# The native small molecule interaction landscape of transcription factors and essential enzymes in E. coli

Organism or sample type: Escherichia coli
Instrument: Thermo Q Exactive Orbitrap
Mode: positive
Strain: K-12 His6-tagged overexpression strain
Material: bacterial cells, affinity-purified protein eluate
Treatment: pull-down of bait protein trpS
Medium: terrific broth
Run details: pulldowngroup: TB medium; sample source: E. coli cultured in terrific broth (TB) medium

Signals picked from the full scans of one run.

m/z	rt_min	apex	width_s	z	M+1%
1162.771	8.44	4.6e5	5	-	-
1146.776	8.44	3.3e5	7	-	-
850.623	8.46	1.2e6	6	1	54
1030.693	8.46	3.6e5	9	1	57
1074.718	8.46	3.5e5	5	-	-
926.645	8.46	2.7e5	5	-	-
1118.744	8.46	2.6e5	5	-	-
319.190	8.46	2.0e5	80	-	-
806.597	8.48	2.4e6	6	1	66
822.591	8.48	1.7e6	6	1	44
118.088	8.48	1.5e6	26	-	-
866.618	8.48	7.8e5	6	1	38
970.671	8.48	2.9e5	6	-	-
625.553	8.48	1.8e5	24	-	-
762.571	8.50	4.8e6	6	1	43
778.565	8.50	2.6e6	6	1	46
118.087	8.50	9.9e5	6	-	-
718.545	8.52	8.1e6	5	1	39
734.539	8.52	4.4e6	6	1	47
655.380	8.52	9.4e5	3	-	-
639.406	8.52	6.2e5	5	-	-
704.529	8.52	4.7e5	5	-	-
532.421	8.52	2.9e5	38	-	-
118.225	8.52	1.9e5	10	-	-
674.518	8.54	6.4e6	6	1	45
690.513	8.54	4.2e6	6	1	46
646.487	8.54	3.3e6	6	1	41
660.503	8.54	7.1e5	5	-	-
487.405	8.54	4.6e5	7	-	-
595.380	8.54	4.2e5	6	-	-
118.093	8.54	3.1e5	7	-	-
146.154	8.54	2.1e5	20	-	-
630.492	8.56	5.3e6	6	1	39
602.461	8.56	1.9e6	6	1	33
558.435	8.56	1.0e6	3	-	-
616.477	8.56	6.1e5	5	-	-
551.354	8.56	3.7e5	5	-	-
567.328	8.56	3.0e5	9	-	-
450.319	8.56	2.4e5	22	-	-
586.466	8.58	1.4e6	6	1	40
514.409	8.58	2.9e5	5	-	-
238.245	8.60	6.7e5	10	-	-
166.086	8.60	2.9e5	50	-	-
121.130	8.60	2.1e5	10	-	-
317.209	8.62	7.8e5	29	-	-
298.346	8.62	4.9e5	20	-	-
405.277	8.62	4.0e5	51	-	-
502.412	8.62	2.2e5	16	-	-
235.144	8.64	1.1e6	12	-	-
223.254	8.64	7.2e5	35	-	-
118.150	8.64	3.9e5	16	-	-
333.204	8.64	3.3e5	31	-	-
118.095	8.64	3.1e5	23	-	-
172.133	8.64	2.8e5	13	-	-
118.156	8.66	1.3e6	15	-	-
503.387	8.66	5.1e5	39	-	-
269.186	8.66	3.9e5	78	-	-
240.222	8.66	2.5e5	7	-	-
285.289	8.68	1.4e6	8	-	-
301.214	8.68	8.5e5	26	-	-
732.560	8.68	3.1e5	7	-	-
235.335	8.74	1.0e6	6	-	-
307.258	8.74	3.2e5	8	-	-
688.534	8.75	3.0e5	7	-	-
118.090	8.81	1.1e6	6	-	-
172.132	8.83	2.1e5	5	-	-
118.156	8.85	1.8e6	16	-	-
235.332	8.85	1.3e6	29	-	-
117.986	8.85	3.4e5	28	-	-
532.422	8.85	2.3e5	16	-	-
738.424	8.87	5.0e6	5	1	48
754.419	8.87	3.7e6	5	1	37
503.399	8.89	6.9e5	22	-	-
156.078	8.91	1.8e6	5	-	-
504.391	8.91	2.1e5	16	-	-
199.216	8.91	1.9e5	9	-	-
118.167	8.91	1.8e5	12	-	-
121.130	8.95	2.2e5	10	-	-
120.132	8.95	2.0e5	9	-	-
235.144	8.97	9.7e5	13	-	-
117.986	8.97	2.9e5	31	-	-
518.406	8.97	1.7e5	7	-	-
118.191	8.99	2.3e5	7	-	-
249.253	9.02	2.6e5	27	-	-
502.413	9.02	2.3e5	29	-	-
278.251	9.06	2.6e5	8	-	-
983.760	9.08	6.9e5	5	-	-
1009.775	9.08	4.3e5	5	-	-
118.088	9.10	1.8e6	13	-	-
240.222	9.18	2.1e5	8	-	-
282.238	9.18	2.0e5	16	-	-
235.335	9.20	1.2e6	30	-	-
118.094	9.20	4.2e5	10	-	-
118.151	9.20	2.8e5	12	-	-
118.156	9.26	1.8e6	22	-	-
118.020	9.26	3.2e5	43	-	-
118.090	9.29	9.5e5	13	-	-
118.095	9.31	3.0e5	9	-	-
222.148	9.31	2.3e5	12	-	-
307.258	9.33	2.8e5	17	-	-
118.163	9.37	2.3e5	13	-	-
518.405	9.39	2.7e5	14	-	-
172.133	9.39	2.1e5	8	-	-
121.130	9.39	2.0e5	6	-	-
118.157	9.41	1.7e6	20	-	-
240.222	9.41	2.2e5	13	-	-
117.986	9.43	2.8e5	21	-	-
503.399	9.49	6.3e5	9	-	-
118.087	9.51	1.4e6	12	-	-
164.143	9.51	1.7e5	9	-	-
1377.092	9.55	2.1e5	43	-	-
222.148	9.58	2.7e5	19	-	-
234.853	9.60	2.5e5	7	-	-
140.104	9.64	1.5e6	12	-	-
208.132	9.64	2.1e5	10	-	-
164.143	9.64	2.0e5	12	-	-
156.078	9.66	1.2e6	6	-	-
278.251	9.66	3.4e5	28	-	-
313.320	9.74	1.2e6	14	-	-
155.154	9.74	3.0e5	29	-	-
118.160	9.74	1.9e5	8	-	-
144.138	9.78	1.9e5	10	-	-
425.376	9.89	2.0e5	9	-	-
816.523	9.91	2.6e5	9	-	-
118.089	9.93	1.4e6	23	-	-
800.528	9.93	3.4e5	9	-	-
